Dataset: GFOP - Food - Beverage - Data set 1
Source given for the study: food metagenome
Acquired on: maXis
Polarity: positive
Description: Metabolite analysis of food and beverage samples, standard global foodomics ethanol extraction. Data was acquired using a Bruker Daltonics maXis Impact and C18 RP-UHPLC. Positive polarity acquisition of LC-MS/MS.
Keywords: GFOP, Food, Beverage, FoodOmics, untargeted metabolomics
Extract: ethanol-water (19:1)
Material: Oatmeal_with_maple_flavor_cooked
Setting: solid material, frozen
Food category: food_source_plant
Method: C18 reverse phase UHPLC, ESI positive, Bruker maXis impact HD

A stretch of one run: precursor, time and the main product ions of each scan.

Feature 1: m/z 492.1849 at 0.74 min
[86.0340:5] / [258.0453:4] / [258.0902:18] / [260.1044:90] / [261.1033:12] / [278.1125:16] / [279.1050:5] / [286.0813:100] / [287.0867:8] / [304.0972:7] / [407.1581:22] / [433.1302:6]

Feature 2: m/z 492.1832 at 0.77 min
[86.0353:11] / [181.0831:4] / [232.1077:4] / [258.0881:11] / [260.1025:100] / [261.1049:19] / [278.1136:24] / [286.0807:98] / [287.0838:14] / [407.1563:19] / [408.1587:9]

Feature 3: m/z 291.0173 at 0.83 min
[127.0355:2] / [145.0191:2] / [164.9852:100] / [165.9898:4] / [182.9964:75] / [183.9997:5] / [201.0075:26] / [219.0172:4]

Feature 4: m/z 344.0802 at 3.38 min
[107.0493:10] / [109.0102:11] / [123.0251:10] / [151.0212:52] / [161.0176:5] / [165.0002:7] / [178.0032:6] / [179.0160:22] / [195.0074:8] / [206.0060:14] / [207.0645:5] / [223.0060:20] / [224.0116:21] / [237.0230:5] / [239.0369:100] / [240.0383:15]

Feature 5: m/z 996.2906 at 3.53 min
[145.0564:24] / [177.0538:17] / [231.0445:11] / [269.0580:10] / [283.0961:42] / [293.0820:26] / [309.1101:10] / [311.0919:44] / [312.0964:12] / [321.0744:24] / [325.1022:12] / [335.0932:33] / [353.1024:100] / [354.1023:11] / [385.0714:11] / [396.0908:9] / [446.1316:9] / [497.1480:11] / [515.1549:13] / [591.1661:9] / [657.1778:12] / [693.1993:17] / [694.1949:12] / [701.1996:25] / [711.1935:12] / [719.2122:17] / [729.1978:16] / [747.2123:28] / [748.2095:12] / [786.2149:13] / [805.2375:9] / [822.2414:14] / [823.2407:10] / [867.2545:15] / [921.2526:12] / [996.2901:54]

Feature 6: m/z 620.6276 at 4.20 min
[84.0809:3] / [86.0976:3] / [129.1014:5] / [136.0760:3] / [217.0827:3] / [269.9328:3] / [287.9467:4] / [289.9431:5] / [291.9384:4] / [309.9505:3] / [317.0686:7] / [329.9568:3] / [331.9546:9] / [333.9514:4] / [351.9594:6] / [352.9443:3] / [353.9527:6] / [354.9446:3] / [373.9660:3] / [391.9763:3] / [393.9705:21] / [395.9634:4] / [411.9773:3] / [413.9767:20] / [415.9748:12] / [416.9626:3] / [455.9848:22] / [457.9832:6] / [475.9910:21] / [477.9882:38] / [478.9914:4] / [495.9962:3] / [540.0063:100] / [541.0087:10] / [558.0169:38] / [559.0162:3]

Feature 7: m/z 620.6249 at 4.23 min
[84.0805:2] / [129.1017:6] / [136.0750:3] / [267.9390:2] / [269.9333:4] / [274.9301:2] / [287.9438:2] / [289.9394:5] / [290.9247:4] / [291.9380:3] / [309.9524:3] / [311.9426:3] / [317.0655:3] / [329.9617:2] / [331.9528:10] / [333.9472:4] / [349.9612:4] / [351.9610:9] / [352.9451:3] / [353.9569:4] / [393.9692:14] / [395.9657:4] / [411.9830:2] / [413.9782:12] / [415.9728:11] / [455.9859:21] / [457.9817:7] / [475.9908:23] / [477.9884:36] / [478.9845:4] / [493.9973:3] / [495.9994:2] / [540.0048:100] / [541.0065:10] / [558.0145:37] / [559.0193:4]

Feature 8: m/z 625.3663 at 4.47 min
[393.9710:3] / [413.9756:2] / [455.9886:3] / [475.9919:3] / [477.9901:5] / [540.0049:12] / [541.0082:2] / [558.0176:4] / [622.0287:100] / [623.0323:26]

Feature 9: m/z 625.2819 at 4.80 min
[393.9721:3] / [415.9742:2] / [455.9866:3] / [475.9906:3] / [477.9895:6] / [540.0057:14] / [541.0118:2] / [558.0157:5] / [622.0291:100] / [623.0319:24]

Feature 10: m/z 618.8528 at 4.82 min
[125.9895:3] / [166.0865:4] / [269.9361:3] / [287.9462:3] / [289.9458:4] / [290.9294:4] / [291.9337:3] / [292.9244:3] / [310.9982:2] / [311.9479:3] / [329.9532:2] / [331.9536:11] / [333.9491:4] / [349.9594:6] / [351.9584:11] / [352.9470:4] / [353.9611:6] / [371.9708:4] / [373.9629:3] / [393.9685:22] / [394.9697:4] / [395.9644:4] / [411.9790:3] / [413.9760:14] / [415.9729:10] / [455.9883:20] / [457.9829:11] / [475.9941:34] / [477.9885:40] / [478.9894:3] / [494.0064:3] / [496.0027:3] / [520.0027:3] / [540.0054:100] / [541.0114:15] / [558.0175:35]

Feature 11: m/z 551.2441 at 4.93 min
[85.0293:16] / [113.0594:11] / [127.0384:13] / [145.0482:16] / [157.1020:10] / [158.9960:10] / [184.0708:15] / [201.0064:59] / [219.0176:61] / [237.0289:24] / [245.1125:12] / [253.1943:81] / [254.1980:22] / [261.0290:70] / [271.2059:25] / [275.0441:10] / [279.0367:66] / [316.1641:13] / [317.1326:34] / [321.0486:15] / [326.1385:100] / [359.1577:11] / [360.1483:10] / [368.1676:40] / [368.6717:17] / [381.1541:10] / [388.1810:35] / [388.6846:19] / [389.1874:10] / [395.2964:13] / [397.1873:60] / [397.6893:32] / [405.0712:10] / [413.3056:12] / [431.1999:11] / [551.2476:14]

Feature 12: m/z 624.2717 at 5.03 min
[393.9707:3] / [455.9868:2] / [475.9922:3] / [477.9872:5] / [540.0052:12] / [558.0153:4] / [622.0287:100]

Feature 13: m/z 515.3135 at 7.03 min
[86.0961:5] / [104.1071:41] / [105.1110:2] / [146.9813:24] / [162.9468:3] / [180.9585:3] / [184.0736:3] / [198.9660:2] / [240.1026:4] / [313.2739:23] / [314.2766:5] / [316.9523:3] / [334.9636:3] / [431.1922:2] / [437.1963:3] / [449.1930:2] / [459.2488:100] / [460.2531:15] / [478.2592:3] / [478.3279:14] / [479.3382:4] / [485.7700:3] / [486.2735:4] / [513.3132:3] / [515.3098:4]

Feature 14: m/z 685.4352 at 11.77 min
[90.9769:4] / [158.9637:7] / [216.9215:4] / [685.4355:100]
